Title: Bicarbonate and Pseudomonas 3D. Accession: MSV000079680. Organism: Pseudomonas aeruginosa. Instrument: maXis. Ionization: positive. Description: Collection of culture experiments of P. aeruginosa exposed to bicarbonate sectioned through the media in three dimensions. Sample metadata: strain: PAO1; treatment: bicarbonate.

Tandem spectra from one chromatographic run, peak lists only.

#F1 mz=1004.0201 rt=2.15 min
vs (above 50% of base peak) | 943.988
s (15-50%) | 633.316, 944.994
m (4-15%) | 146.157, 186.072, 385.043, 408.982, 668.770, 843.610, 945.212

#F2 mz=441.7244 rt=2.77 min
vs (above 50% of base peak) | 233.068
s (15-50%) | 215.138, 292.690, 345.085, 433.217
m (4-15%) | 211.113, 231.107, 234.092, 307.081, 439.171

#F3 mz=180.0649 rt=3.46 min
vs (above 50% of base peak) | 92.045, 120.041
s (15-50%) | 121.043
m (4-15%) | 94.045, 112.918, 116.909, 135.078, 144.883, 155.042, 156.066

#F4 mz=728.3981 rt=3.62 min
vs (above 50% of base peak) | 371.193
s (15-50%) | 211.143, 372.197, 484.280, 728.395
m (4-15%) | 215.912, 245.129, 282.142, 455.275, 578.892

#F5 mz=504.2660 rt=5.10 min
vs (above 50% of base peak) | 504.264
s (15-50%) | 486.257
m (4-15%) | 269.944, 290.118, 294.246, 341.215, 418.203, 440.234, 442.259, 468.250

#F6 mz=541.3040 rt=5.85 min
vs (above 50% of base peak) | 282.147, 284.163
s (15-50%) | 95.011, 260.161, 280.158, 283.160, 285.168, 286.178, 303.154, 354.120

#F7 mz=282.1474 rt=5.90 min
vs (above 50% of base peak) | 196.075, 210.090
s (15-50%) | 159.065, 162.053, 172.075, 175.060, 183.067, 184.073, 197.078, 224.105

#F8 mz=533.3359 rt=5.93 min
vs (above 50% of base peak) | 274.180
s (15-50%) | 260.163
m (4-15%) | 235.047, 249.076, 261.167, 272.255, 275.184, 276.162, 276.806, 294.175

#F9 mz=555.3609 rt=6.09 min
vs (above 50% of base peak) | 270.184, 286.180
s (15-50%) | 287.184
m (4-15%) | 141.125, 268.175, 269.169, 271.186, 297.217, 299.119, 357.051

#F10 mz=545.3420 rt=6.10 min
vs (above 50% of base peak) | 286.180
s (15-50%) | 287.188
m (4-15%) | 135.920, 212.943, 269.268, 270.179, 287.215, 288.190, 318.851, 359.248

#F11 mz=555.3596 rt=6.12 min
vs (above 50% of base peak) | 270.185, 286.182
s (15-50%) | 223.074, 287.180
m (4-15%) | 259.133, 269.134, 269.170, 288.185, 315.145, 376.768

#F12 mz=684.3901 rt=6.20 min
vs (above 50% of base peak) | 270.185
s (15-50%) | 271.188, 272.200
m (4-15%) | 273.201
w (below 4%) | 268.176, 272.244, 437.196, 438.194, 439.206, 564.751
